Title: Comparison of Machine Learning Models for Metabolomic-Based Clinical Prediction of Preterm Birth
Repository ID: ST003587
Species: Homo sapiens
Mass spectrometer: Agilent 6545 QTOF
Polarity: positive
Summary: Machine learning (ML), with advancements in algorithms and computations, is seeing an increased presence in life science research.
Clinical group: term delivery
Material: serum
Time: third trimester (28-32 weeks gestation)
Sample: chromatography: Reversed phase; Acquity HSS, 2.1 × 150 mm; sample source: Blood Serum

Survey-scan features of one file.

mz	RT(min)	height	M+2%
161.560	4.13	5.9e2	-
121.101	4.13	3.9e2	-
116.106	4.13	6.0e2	-
260.167	4.13	5.7e2	-
123.091	4.13	5.6e2	-
472.241	4.13	4.3e2	-
202.084	4.14	1.6e3	-
215.090	4.14	4.1e2	-
251.125	4.15	7.4e2	-
126.090	4.15	4.4e2	-
129.091	4.15	4.2e2	-
453.229	4.15	4.1e2	-
295.079	4.15	4.0e2	-
186.068	4.15	1.8e3	-
188.065	4.15	6.1e2	-
205.089	4.15	4.3e2	-
371.226	4.15	4.2e2	-
241.104	4.16	2.4e3	-
163.073	4.16	1.7e3	-
99.080	4.16	6.6e2	-
141.091	4.16	6.1e2	-
201.110	4.16	8.3e2	-
627.353	4.16	4.2e2	-
189.050	4.17	2.1e3	-
245.186	4.17	1.4e3	-
221.128	4.17	1.1e3	-
127.074	4.17	1.1e3	-
112.533	4.17	8.7e2	-
271.115	4.17	8.4e2	-
183.033	4.17	7.9e2	-
263.137	4.17	4.8e2	-
202.596	4.17	4.7e2	-
257.099	4.18	1.3e3	-
200.164	4.18	6.6e2	-
253.153	4.18	7.8e2	-
152.036	4.18	5.7e2	-
173.080	4.18	5.2e2	-
195.063	4.18	5.1e2	-
180.066	4.18	4.9e2	-
207.105	4.19	1.1e3	-
509.272	4.19	5.3e2	-
187.034	4.19	5.0e2	-
165.052	4.20	1.8e3	-
333.146	4.20	1.8e3	-
160.133	4.20	1.7e3	-
626.351	4.20	1.5e3	-
125.059	4.20	9.2e2	-
105.033	4.20	7.9e2	-
221.078	4.20	4.3e2	-
114.128	4.20	6.8e2	-
275.137	4.20	4.6e2	-
191.029	4.21	9.6e2	-
345.178	4.21	5.9e2	-
372.497	4.21	4.0e2	-
291.167	4.22	1.3e3	-
117.091	4.22	5.8e2	-
231.098	4.22	4.4e2	-
278.099	4.22	1.2e3	-
407.188	4.22	9.6e2	-
213.012	4.22	7.1e2	-
59.049	4.22	4.3e2	-
598.344	4.22	4.2e2	-
210.170	4.22	4.1e2	-
128.049	4.23	6.4e2	-
269.136	4.23	2.6e3	-
148.562	4.23	2.0e3	-
301.095	4.23	1.4e3	-
139.006	4.23	4.2e2	-
362.241	4.24	2.7e3	-
116.550	4.24	7.5e2	-
288.180	4.24	4.7e2	-
610.320	4.24	4.7e2	-
312.137	4.24	4.6e2	-
614.780	4.25	1.3e3	-
294.085	4.25	7.4e2	-
453.244	4.25	5.5e2	-
345.082	4.25	5.4e2	-
299.078	4.25	5.4e2	-
622.763	4.25	4.8e2	-
513.303	4.25	4.7e2	-
415.511	4.25	1.4e3	-
129.090	4.25	6.9e2	-
402.863	4.25	6.3e2	-
812.458	4.25	4.6e2	-
311.886	4.26	8.0e2	-
353.490	4.26	7.2e2	-
217.098	4.26	5.6e2	-
287.145	4.26	5.5e2	-
229.104	4.26	1.9e3	-
364.222	4.26	6.5e2	-
136.562	4.26	5.7e2	-
477.230	4.26	4.7e2	-
116.107	4.26	3.9e2	-
253.140	4.27	1.5e3	-
811.455	4.27	1.3e3	-
231.059	4.27	5.2e2	-
521.749	4.27	4.5e2	-
450.881	4.27	4.1e2	-
635.351	4.27	8.7e2	-
179.154	4.27	5.2e2	-
765.418	4.27	4.8e2	-
632.300	4.28	2.4e3	-
207.063	4.28	1.2e3	-
177.052	4.28	9.7e2	-
670.376	4.28	8.8e2	-
361.152	4.28	8.6e2	-
463.529	4.28	7.4e2	-
175.073	4.28	7.2e2	-
686.807	4.28	6.2e2	-
303.155	4.28	1.2e3	-
203.139	4.28	1.0e3	-
347.899	4.28	4.7e2	-
555.312	4.28	4.3e2	-
186.149	4.29	2.3e3	-
169.086	4.29	1.7e3	-
434.519	4.29	5.8e2	-
109.064	4.29	4.8e2	-
215.023	4.29	4.3e2	-
723.402	4.29	4.2e2	-
372.220	4.29	4.1e2	-
245.135	4.29	1.4e3	-
314.217	4.29	1.3e3	-
705.392	4.29	1.1e3	-
208.094	4.29	9.2e2	-
297.189	4.29	4.7e2	-
737.418	4.30	1.1e3	-
205.083	4.30	9.3e2	-
273.130	4.30	4.9e2	-
194.115	4.31	1.4e3	-
552.314	4.31	8.5e2	-
238.180	4.31	1.9e3	-
135.080	4.31	6.9e2	-
636.350	4.31	4.9e2	-
181.085	4.31	4.8e2	-
170.094	4.31	4.1e2	-
305.096	4.31	3.9e2	-
109.100	4.32	6.2e2	-
712.387	4.32	4.9e2	-
363.198	4.32	1.9e3	-
224.126	4.32	9.1e2	-
923.526	4.32	6.1e2	-
432.279	4.33	1.5e3	-
212.097	4.33	3.9e2	-
275.137	4.33	9.1e2	-
165.102	4.34	1.3e3	-
456.248	4.34	9.5e2	-
125.071	4.34	7.0e2	-
439.239	4.34	4.2e2	-
330.152	4.34	1.4e3	-
176.065	4.34	1.2e3	-
400.220	4.34	8.9e2	-
386.204	4.34	8.8e2	-
198.047	4.34	5.6e2	-
129.090	4.34	4.0e2	-
196.050	4.35	2.0e3	-
214.106	4.35	1.4e3	-
501.871	4.35	1.3e3	-
376.655	4.35	9.4e2	-
257.136	4.35	8.2e2	-
441.739	4.35	6.0e2	-
376.906	4.35	5.6e2	-
620.340	4.35	5.4e2	-
211.133	4.35	4.6e2	-
560.312	4.35	4.1e2	-
878.497	4.36	2.1e3	17
489.222	4.36	1.2e3	-
744.320	4.36	1.0e3	-
419.756	4.36	7.2e2	-
263.149	4.36	9.3e2	-
114.091	4.37	1.0e3	-
781.444	4.37	7.3e2	-
189.050	4.37	4.6e2	-
763.435	4.37	2.5e3	-
247.141	4.37	1.0e3	-
862.495	4.37	9.5e2	-
746.418	4.37	6.9e2	-
816.460	4.37	6.4e2	-
666.381	4.37	4.1e2	-
139.075	4.38	1.4e3	-
303.141	4.38	1.3e3	-
254.108	4.38	1.0e3	-
583.310	4.38	4.5e2	-
166.122	4.39	1.7e3	-
248.126	4.39	1.1e3	-
246.023	4.39	5.3e2	-
153.091	4.39	4.5e2	-
333.150	4.39	4.5e2	-
498.275	4.39	4.4e2	-
451.214	4.39	6.7e2	-
227.089	4.40	1.2e3	-
764.436	4.40	9.8e2	-
506.277	4.40	7.5e2	-
173.108	4.40	6.5e2	-
239.088	4.41	2.4e3	-
497.272	4.41	1.5e3	-
235.070	4.41	1.0e3	-
161.058	4.41	5.8e2	-
303.166	4.41	6.8e2	-
377.176	4.41	4.4e2	-
237.068	4.41	4.0e2	-
330.227	4.41	3.9e2	-
528.290	4.42	5.0e2	-
427.753	4.42	4.0e2	-
297.130	4.42	3.9e2	-
477.306	4.42	1.9e3	-
475.791	4.42	4.4e2	-
521.256	4.42	3.9e2	-
497.773	4.43	7.1e2	-
609.789	4.43	6.4e2	-
252.066	4.43	6.4e2	-
69.069	4.43	6.1e2	-
506.779	4.43	4.5e2	-
361.182	4.43	4.4e2	-
739.329	4.43	4.2e2	-
972.558	4.43	1.9e3	-
169.120	4.43	8.5e2	-
231.090	4.43	6.3e2	-
263.124	4.43	4.2e2	-
269.186	4.43	4.0e2	-
279.120	4.44	5.0e2	-
225.073	4.44	2.2e3	-
183.101	4.45	1.7e3	-
749.381	4.45	8.5e2	-
516.759	4.45	5.1e2	-
171.099	4.45	1.3e3	-
248.125	4.45	1.2e3	-
475.290	4.45	8.1e2	-
486.281	4.45	6.3e2	-
663.382	4.45	4.7e2	-
892.512	4.45	4.6e2	-
747.419	4.45	4.6e2	-
258.131	4.46	1.6e3	-
221.078	4.47	4.8e2	-
130.966	4.47	4.2e2	-
455.262	4.47	2.8e3	-
283.114	4.47	8.1e2	-
251.088	4.47	7.3e2	-
222.110	4.47	5.6e2	-
257.099	4.48	1.5e3	-
476.304	4.48	1.1e3	-
989.564	4.48	9.3e2	-
285.130	4.48	7.7e2	-
973.562	4.48	6.3e2	-
95.086	4.48	4.8e2	-
309.129	4.48	4.4e2	-
212.118	4.48	1.6e3	-
874.502	4.48	1.5e3	-
126.091	4.49	5.3e2	-
149.552	4.49	4.3e2	-
69.994	4.49	3.9e2	-
179.068	4.49	1.5e3	-
155.107	4.49	6.8e2	-
494.273	4.49	3.9e2	-
407.223	4.50	8.8e2	-
848.487	4.50	7.2e2	-
91.504	4.50	5.7e2	-
286.200	4.50	5.5e2	-
504.279	4.50	4.2e2	-
185.128	4.50	6.1e2	-
190.085	4.50	4.0e2	-
531.325	4.50	3.9e2	-
341.216	4.51	8.4e2	-
344.194	4.51	8.4e2	-
153.091	4.51	6.2e2	-
201.110	4.51	3.9e2	-
175.074	4.52	2.2e3	-
258.242	4.52	5.4e2	-
101.059	4.52	5.2e2	-
120.081	4.52	4.1e2	-
542.315	4.52	3.9e2	-
156.081	4.52	1.8e3	-
583.824	4.53	5.1e2	-
175.131	4.53	4.4e2	-
552.806	4.53	1.4e3	-
561.811	4.53	8.8e2	-
731.408	4.53	4.9e2	-
623.354	4.53	4.0e2	-
511.287	4.54	7.5e2	-
530.825	4.54	7.0e2	-
566.330	4.54	2.2e3	-
608.340	4.54	1.7e3	-
875.504	4.54	9.0e2	-
191.029	4.54	8.8e2	-
257.063	4.54	4.1e2	-
192.099	4.55	1.7e3	-
857.486	4.55	4.4e2	-
166.086	4.55	1.4e3	-
617.345	4.55	9.5e2	-
639.358	4.55	5.8e2	-
476.268	4.55	4.9e2	-
565.282	4.55	4.7e2	-
295.115	4.55	4.5e2	-
616.342	4.55	4.2e2	-
608.842	4.56	9.5e2	-
269.099	4.56	7.8e2	-
170.118	4.56	5.7e2	-
210.110	4.57	1.8e3	-
253.140	4.57	1.5e3	-
986.571	4.57	6.0e2	-
959.555	4.57	5.8e2	-
230.139	4.57	5.3e2	-
541.815	4.57	5.0e2	-
386.204	4.57	2.3e3	-
248.125	4.57	2.0e3	-
249.109	4.57	5.9e2	-
567.326	4.58	7.8e2	-
213.073	4.58	5.1e2	-
639.859	4.58	4.1e2	-
588.374	4.58	1.8e3	-
985.570	4.58	1.1e3	-
224.128	4.58	9.9e2	-
820.476	4.58	5.4e2	-
313.664	4.58	4.7e2	-
294.691	4.59	7.0e2	-
125.096	4.59	4.8e2	-
387.207	4.59	4.7e2	-
181.085	4.59	4.0e2	-
347.166	4.59	9.6e2	-
217.143	4.59	6.4e2	-
538.821	4.59	4.1e2	-
123.080	4.60	1.5e3	-
358.209	4.60	1.3e3	-
196.096	4.60	9.0e2	-
559.814	4.60	4.6e2	-
520.332	4.60	8.2e2	-
111.080	4.60	7.8e2	-
212.071	4.60	6.1e2	-
695.393	4.60	4.6e2	-
121.101	4.60	4.5e2	-
849.487	4.60	4.0e2	-
199.131	4.61	1.6e3	-
664.376	4.61	1.1e3	-
481.276	4.61	5.8e2	-
586.859	4.61	4.2e2	-
237.161	4.62	5.2e2	-
402.235	4.62	1.3e3	-
143.060	4.62	5.5e2	-
104.043	4.63	2.2e3	-
138.062	4.63	1.4e3	-
586.358	4.63	6.4e2	-
163.990	4.63	4.5e2	-
309.129	4.63	4.1e2	-
174.092	4.63	2.4e3	-
58.065	4.63	2.1e3	-
193.077	4.63	1.6e3	-
265.104	4.63	1.4e3	-
245.087	4.63	1.1e3	-
930.547	4.64	1.0e3	-
97.065	4.64	9.9e2	-
451.250	4.64	6.0e2	-
122.964	4.64	4.5e2	-
83.530	4.64	4.0e2	-
211.142	4.64	1.3e3	-
337.212	4.64	7.7e2	-
114.091	4.64	4.8e2	-
118.051	4.65	6.4e2	-
241.141	4.65	6.1e2	-
929.544	4.65	2.0e3	-
475.324	4.65	1.4e3	-
469.277	4.65	6.6e2	-
135.080	4.65	4.1e2	-
192.101	4.66	1.4e3	-
139.075	4.66	1.2e3	-
234.122	4.66	7.2e2	-
349.209	4.66	4.3e2	-
641.891	4.66	4.7e2	-
263.125	4.67	4.9e2	-
183.063	4.68	1.1e3	-
307.099	4.68	1.1e3	-
385.242	4.68	6.6e2	-
129.091	4.68	5.1e2	-
109.100	4.68	4.5e2	-
609.308	4.68	4.5e2	-
719.409	4.68	1.4e3	-
663.874	4.68	1.1e3	-
137.096	4.68	8.2e2	-
673.380	4.68	6.3e2	-
652.882	4.69	4.8e2	-
205.044	4.69	4.6e2	-
86.517	4.69	4.1e2	-
233.114	4.69	1.3e3	-
286.237	4.70	1.3e3	-
719.910	4.70	1.1e3	-
672.879	4.70	8.4e2	-
750.427	4.70	6.2e2	-
217.143	4.70	1.2e3	-
261.157	4.70	1.1e3	-
289.101	4.70	7.6e2	-
378.217	4.70	5.3e2	-
671.877	4.70	4.5e2	-
137.054	4.70	4.4e2	-
697.423	4.70	4.0e2	-
229.107	4.71	2.4e3	-
471.195	4.71	2.0e3	30
283.151	4.71	1.5e3	-
728.413	4.71	1.1e3	-
350.225	4.71	9.5e2	-
699.441	4.71	7.3e2	-
189.050	4.71	6.8e2	-
531.801	4.71	6.5e2	-
